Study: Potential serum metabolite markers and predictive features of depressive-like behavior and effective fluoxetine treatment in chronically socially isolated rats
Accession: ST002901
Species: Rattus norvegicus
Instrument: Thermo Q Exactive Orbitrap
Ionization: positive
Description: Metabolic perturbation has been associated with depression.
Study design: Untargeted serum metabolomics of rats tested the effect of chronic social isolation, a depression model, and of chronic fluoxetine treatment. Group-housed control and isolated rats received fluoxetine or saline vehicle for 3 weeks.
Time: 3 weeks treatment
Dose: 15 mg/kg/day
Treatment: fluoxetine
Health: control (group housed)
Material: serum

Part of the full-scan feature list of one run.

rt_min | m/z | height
22.11 | 270.977 | 2.2e4
22.11 | 138.066 | 2.1e4
22.16 | 174.135 | 4.1e5
22.16 | 187.126 | 1.9e4
22.22 | 124.058 | 5.3e4
22.28 | 118.086 | 1.2e6
22.28 | 238.089 | 5.6e4
22.28 | 111.020 | 4.3e4
22.28 | 166.999 | 2.2e4
22.28 | 134.081 | 2.1e4
22.28 | 134.060 | 1.9e4
22.28 | 123.091 | 1.7e4
22.33 | 139.988 | 1.2e6
22.33 | 184.985 | 8.4e5
22.33 | 84.081 | 8.2e5
22.33 | 199.001 | 7.0e5
22.33 | 181.014 | 6.3e5
22.33 | 130.159 | 5.3e5
22.33 | 90.055 | 4.3e5
22.33 | 74.060 | 4.0e5
22.33 | 226.012 | 3.6e5
22.33 | 101.079 | 2.6e5
22.33 | 141.113 | 2.3e5
22.33 | 61.029 | 1.9e5
22.33 | 131.533 | 1.0e5
22.33 | 212.149 | 7.7e4
22.33 | 182.022 | 7.6e4
22.33 | 143.981 | 5.6e4
22.33 | 188.978 | 5.0e4
22.33 | 140.995 | 5.0e4
22.33 | 156.990 | 3.7e4
22.33 | 98.961 | 3.5e4
22.33 | 83.081 | 3.4e4
22.33 | 184.017 | 3.2e4
22.33 | 215.983 | 3.0e4
22.33 | 132.531 | 2.6e4
22.33 | 157.974 | 2.5e4
22.33 | 217.979 | 1.9e4
22.33 | 142.991 | 1.9e4
22.33 | 167.106 | 1.8e4
22.39 | 320.217 | 3.1e5
22.39 | 60.045 | 2.4e5
22.39 | 139.018 | 1.6e5
22.39 | 202.994 | 3.9e4
22.39 | 143.958 | 3.2e4
22.39 | 406.328 | 2.2e4
22.39 | 230.005 | 2.0e4
22.39 | 125.972 | 1.8e4
22.44 | 189.073 | 5.7e4
22.44 | 149.023 | 1.8e4
22.44 | 112.018 | 1.8e4
22.50 | 166.122 | 1.8e4
22.61 | 101.079 | 2.6e5
22.66 | 90.055 | 4.3e5
22.66 | 251.159 | 6.1e4
22.66 | 185.983 | 4.6e4
22.66 | 126.018 | 3.8e4
22.66 | 190.071 | 2.2e4
22.66 | 254.093 | 1.7e4
22.72 | 83.052 | 7.9e4
22.72 | 83.070 | 5.6e4
22.72 | 140.985 | 3.2e4
22.72 | 199.999 | 3.1e4
22.72 | 496.338 | 2.1e4
22.83 | 144.982 | 8.6e5
22.88 | 83.059 | 8.9e5
22.88 | 300.201 | 1.7e4
22.94 | 138.995 | 1.4e6
22.94 | 118.086 | 1.2e6
22.94 | 88.076 | 1.1e6
22.94 | 84.081 | 9.6e5
22.94 | 130.159 | 5.2e5
22.94 | 90.055 | 4.2e5
22.94 | 141.958 | 3.4e5
22.94 | 153.011 | 3.4e5
22.94 | 195.122 | 3.1e5
22.94 | 60.045 | 3.0e5
22.94 | 114.091 | 2.8e5
22.94 | 141.113 | 2.5e5
22.94 | 151.096 | 2.3e5
22.94 | 157.006 | 2.2e5
22.94 | 61.029 | 2.1e5
22.94 | 152.995 | 1.8e5
22.94 | 113.963 | 1.8e5
22.94 | 137.987 | 1.8e5
22.94 | 168.123 | 1.7e5
22.94 | 201.990 | 1.7e5
22.94 | 96.044 | 1.6e5
22.94 | 111.984 | 1.3e5
22.94 | 213.982 | 9.3e4
22.94 | 97.968 | 8.0e4
22.94 | 137.000 | 7.2e4
22.94 | 122.079 | 7.1e4
22.94 | 89.071 | 6.9e4
22.94 | 83.068 | 6.9e4
22.94 | 172.956 | 6.5e4
22.94 | 155.990 | 6.2e4
22.94 | 331.914 | 5.2e4
22.94 | 129.958 | 4.4e4
22.94 | 318.886 | 3.6e4
22.94 | 198.032 | 3.0e4
22.94 | 402.901 | 3.0e4
22.94 | 223.961 | 2.7e4
22.94 | 139.995 | 2.6e4
22.94 | 123.091 | 2.3e4
22.94 | 178.026 | 2.2e4
22.94 | 89.059 | 1.9e4
22.94 | 87.100 | 1.9e4
22.94 | 73.084 | 1.8e4
22.94 | 98.096 | 1.7e4
22.94 | 414.269 | 1.7e4
23.00 | 224.011 | 1.0e6
23.00 | 196.016 | 6.6e5
23.00 | 132.102 | 5.1e5
23.00 | 180.989 | 4.5e5
23.00 | 84.057 | 4.2e5
23.00 | 180.021 | 3.8e5
23.00 | 155.974 | 2.8e5
23.00 | 102.055 | 2.8e5
23.00 | 195.005 | 2.7e5
23.00 | 169.977 | 2.5e5
23.00 | 128.950 | 2.1e5
23.00 | 328.914 | 1.8e5
23.00 | 209.946 | 1.1e5
23.00 | 183.985 | 8.7e4
23.00 | 222.016 | 7.4e4
23.00 | 342.930 | 7.4e4
23.00 | 216.006 | 6.6e4
23.00 | 179.014 | 5.9e4
23.00 | 236.083 | 4.6e4
23.00 | 194.021 | 4.1e4
23.00 | 287.888 | 4.0e4
23.00 | 230.211 | 3.8e4
23.00 | 183.982 | 3.4e4
23.00 | 110.522 | 3.4e4
23.00 | 194.037 | 3.1e4
23.00 | 77.070 | 2.9e4
23.00 | 372.941 | 2.8e4
23.00 | 215.979 | 2.7e4
23.00 | 238.082 | 2.6e4
23.00 | 225.196 | 2.5e4
23.00 | 109.022 | 2.5e4
23.00 | 116.080 | 2.4e4
23.00 | 355.875 | 2.1e4
23.00 | 276.195 | 1.9e4
23.00 | 326.919 | 1.9e4
23.00 | 286.237 | 1.8e4
23.00 | 96.960 | 1.8e4
23.00 | 209.042 | 1.8e4
23.05 | 110.020 | 4.6e5
23.05 | 238.027 | 1.4e5
23.05 | 83.039 | 3.5e4
23.05 | 141.954 | 3.0e4
23.05 | 312.942 | 3.0e4
23.05 | 167.982 | 2.4e4
23.05 | 139.963 | 2.1e4
23.05 | 159.969 | 1.8e4
23.11 | 141.113 | 2.6e5
23.11 | 83.080 | 4.0e4
23.11 | 243.017 | 3.2e4
23.11 | 89.506 | 3.1e4
23.11 | 188.128 | 2.3e4
23.11 | 234.927 | 2.3e4
23.11 | 250.972 | 2.1e4
23.11 | 372.318 | 2.1e4
23.11 | 150.091 | 2.1e4
23.11 | 199.975 | 2.1e4
23.11 | 140.082 | 1.9e4
23.11 | 113.060 | 1.9e4
23.16 | 83.058 | 4.4e5
23.16 | 123.081 | 4.3e4
23.16 | 388.341 | 3.6e4
23.16 | 195.993 | 2.9e4
23.22 | 75.092 | 1.3e5
23.27 | 413.265 | 6.3e4
23.27 | 222.148 | 2.6e4
23.27 | 167.998 | 2.0e4
23.27 | 256.263 | 1.8e4
23.33 | 95.060 | 1.6e6
23.33 | 137.071 | 2.6e4
23.33 | 257.303 | 2.0e4
23.33 | 208.133 | 1.9e4
23.38 | 121.101 | 1.8e4
23.49 | 61.029 | 1.9e5
23.55 | 123.055 | 7.2e5
23.55 | 173.078 | 2.7e5
23.55 | 83.067 | 8.0e4
23.55 | 391.283 | 6.3e4
23.55 | 83.080 | 3.7e4
23.55 | 238.082 | 2.5e4
23.55 | 133.063 | 2.0e4
23.55 | 172.058 | 1.9e4
23.55 | 221.092 | 1.9e4
23.55 | 83.044 | 1.7e4
23.61 | 130.159 | 5.7e5
23.61 | 232.112 | 6.1e4
23.61 | 250.177 | 5.3e4
23.61 | 193.973 | 2.2e4
23.61 | 309.226 | 1.9e4
23.61 | 195.138 | 1.8e4
23.61 | 233.115 | 1.7e4
23.72 | 128.082 | 2.9e4
23.77 | 90.055 | 3.6e5
23.77 | 61.041 | 2.1e4
23.77 | 127.050 | 2.1e4
23.77 | 220.934 | 1.8e4
23.83 | 116.070 | 5.1e5
23.83 | 141.113 | 2.7e5
23.83 | 104.070 | 2.1e5
23.83 | 137.101 | 7.4e4
23.83 | 148.097 | 2.8e4
23.83 | 139.123 | 1.8e4
24.05 | 84.081 | 9.4e5
24.05 | 90.055 | 4.0e5
24.05 | 124.039 | 2.0e5
24.05 | 135.003 | 1.1e5
24.05 | 158.096 | 7.1e4
24.05 | 238.081 | 2.5e4
24.05 | 165.112 | 2.0e4
24.10 | 130.159 | 5.6e5
24.10 | 83.058 | 3.1e5
24.10 | 194.117 | 2.3e5
24.10 | 152.070 | 6.5e4
24.10 | 121.072 | 1.8e4
24.10 | 132.987 | 1.8e4
24.16 | 64.016 | 8.3e5
24.16 | 74.060 | 3.9e5
24.16 | 239.097 | 4.2e4
24.16 | 184.144 | 2.2e4
24.16 | 270.977 | 2.1e4
24.16 | 191.982 | 1.9e4
24.21 | 102.055 | 2.7e5
24.21 | 204.995 | 9.0e4
24.21 | 393.297 | 8.8e4
24.21 | 206.991 | 4.8e4
24.21 | 249.105 | 3.6e4
24.21 | 152.100 | 1.8e4
24.21 | 200.128 | 1.7e4
24.27 | 72.081 | 1.9e5
24.27 | 192.976 | 1.7e5
24.27 | 371.315 | 6.9e4
24.27 | 83.068 | 6.4e4
24.27 | 227.083 | 5.7e4
24.27 | 208.990 | 3.2e4
24.27 | 238.115 | 2.6e4
24.27 | 759.569 | 1.8e4
24.32 | 116.070 | 4.6e5
24.32 | 190.979 | 3.1e5
24.38 | 123.091 | 1.9e4
24.43 | 269.210 | 2.0e4
24.49 | 224.011 | 1.1e6
24.49 | 110.020 | 8.3e5
24.49 | 139.988 | 6.5e5
24.49 | 196.016 | 4.9e5
24.49 | 180.989 | 4.7e5
24.49 | 181.988 | 4.3e5
24.49 | 180.022 | 3.8e5
24.49 | 141.958 | 3.7e5
24.49 | 181.014 | 3.6e5
24.49 | 186.981 | 2.6e5
24.49 | 155.974 | 2.5e5
24.49 | 195.005 | 2.5e5
24.49 | 153.011 | 2.4e5
24.49 | 169.977 | 2.4e5
24.49 | 157.006 | 2.1e5
24.49 | 200.996 | 2.1e5
24.49 | 141.983 | 2.0e5
24.49 | 196.004 | 1.5e5
24.49 | 201.991 | 1.4e5
24.49 | 228.007 | 1.3e5
24.49 | 137.987 | 1.2e5
24.49 | 238.027 | 1.2e5
24.49 | 113.963 | 1.2e5
24.49 | 152.995 | 1.1e5
24.49 | 128.951 | 1.1e5
24.49 | 183.985 | 9.3e4
24.49 | 103.955 | 7.7e4
24.49 | 213.983 | 7.6e4
24.49 | 111.984 | 6.7e4
24.49 | 222.016 | 6.7e4
24.49 | 137.000 | 5.3e4
24.49 | 175.119 | 3.4e4
24.49 | 354.931 | 2.8e4
24.49 | 105.953 | 2.6e4
24.49 | 392.286 | 2.1e4
24.54 | 60.045 | 2.7e5
24.54 | 238.082 | 2.0e4
24.54 | 520.507 | 1.9e4
24.60 | 83.040 | 3.9e4
24.66 | 102.055 | 2.6e5
24.66 | 61.029 | 1.7e5
24.66 | 172.133 | 2.3e4
24.66 | 153.102 | 1.9e4
24.66 | 193.143 | 1.8e4
24.88 | 132.102 | 4.4e5
24.94 | 74.060 | 3.3e5
24.94 | 100.079 | 3.0e4
24.99 | 140.961 | 2.2e4
25.05 | 61.040 | 9.0e5
25.05 | 153.993 | 5.5e4
25.05 | 137.998 | 4.7e4
25.10 | 64.016 | 8.8e5
25.10 | 130.159 | 4.6e5
25.10 | 67.042 | 1.5e5
25.27 | 132.102 | 4.4e5
25.27 | 100.079 | 2.4e4
25.27 | 96.057 | 2.3e4
25.27 | 97.063 | 1.9e4
25.32 | 83.073 | 2.4e4
25.49 | 74.060 | 3.2e5
25.49 | 82.048 | 2.6e5
25.54 | 132.102 | 4.4e5
25.54 | 61.029 | 1.5e5
25.54 | 121.101 | 1.8e4
25.66 | 124.082 | 1.8e4
25.71 | 224.065 | 1.8e4
25.77 | 130.159 | 6.4e5
25.77 | 74.060 | 3.6e5
25.77 | 141.113 | 2.6e5
25.77 | 168.039 | 1.2e5
25.77 | 61.029 | 1.2e5
25.77 | 251.185 | 4.8e4
25.77 | 167.045 | 4.5e4
25.77 | 163.031 | 4.1e4
25.77 | 239.097 | 3.7e4
25.88 | 74.096 | 1.6e6
25.88 | 72.081 | 1.6e5
25.88 | 133.063 | 2.2e4
25.94 | 83.080 | 5.0e4
25.99 | 83.039 | 4.4e4
26.05 | 84.057 | 4.9e5
26.05 | 125.015 | 3.7e5
26.05 | 97.063 | 2.2e4
26.05 | 238.082 | 2.0e4
26.05 | 95.056 | 1.8e4
26.16 | 83.058 | 4.5e5
26.16 | 133.063 | 3.3e4
26.22 | 67.042 | 1.9e5
26.22 | 88.112 | 1.4e5
26.22 | 96.057 | 2.3e4
26.27 | 84.057 | 4.6e5
26.38 | 82.053 | 3.6e4
26.44 | 74.060 | 3.1e5
26.44 | 115.069 | 1.8e4
26.50 | 144.982 | 1.1e6
26.50 | 132.102 | 5.1e5
26.50 | 88.039 | 3.6e5
26.50 | 82.048 | 3.1e5
26.50 | 83.052 | 9.2e4
26.55 | 124.082 | 1.8e4
26.66 | 60.056 | 2.4e5
26.66 | 141.113 | 2.3e5
26.66 | 221.185 | 2.2e4
26.66 | 127.072 | 2.0e4
26.66 | 344.227 | 2.0e4
26.66 | 496.339 | 1.9e4
26.72 | 83.040 | 5.4e4
26.72 | 83.080 | 4.7e4
26.77 | 130.159 | 3.8e5
26.83 | 154.990 | 1.4e5
26.83 | 83.053 | 6.9e4
27.00 | 82.053 | 3.2e4
27.05 | 80.032 | 1.9e4
27.17 | 118.086 | 1.0e6
27.17 | 106.052 | 5.7e4
27.17 | 240.106 | 4.9e4
27.22 | 96.057 | 2.8e4
27.28 | 84.057 | 5.5e5
27.28 | 83.069 | 7.6e4
27.33 | 83.058 | 5.3e5
27.33 | 72.081 | 1.7e5
27.33 | 83.069 | 7.0e4
27.33 | 133.063 | 2.8e4
27.33 | 165.925 | 2.6e4
27.39 | 105.042 | 6.5e5
27.39 | 108.068 | 4.1e5
27.45 | 81.042 | 5.7e4
27.50 | 72.081 | 1.7e5
27.56 | 294.227 | 3.5e4
27.56 | 95.056 | 2.3e4
27.61 | 132.102 | 6.3e5
27.61 | 84.057 | 6.3e5
27.61 | 130.086 | 3.7e5
27.61 | 81.047 | 6.1e4
27.67 | 105.042 | 5.7e5
27.67 | 105.110 | 2.1e5
27.67 | 135.079 | 1.7e4
27.72 | 88.039 | 4.7e5
27.72 | 64.016 | 4.5e5
27.78 | 83.080 | 6.9e4
27.78 | 123.941 | 2.0e4
27.84 | 76.039 | 4.8e4
27.84 | 81.048 | 3.4e4
27.89 | 118.086 | 1.1e6
27.89 | 144.982 | 1.0e6
27.89 | 123.085 | 7.9e5
27.89 | 132.102 | 6.1e5
27.89 | 144.102 | 1.3e5
27.89 | 66.034 | 1.3e5
27.89 | 92.037 | 3.1e4
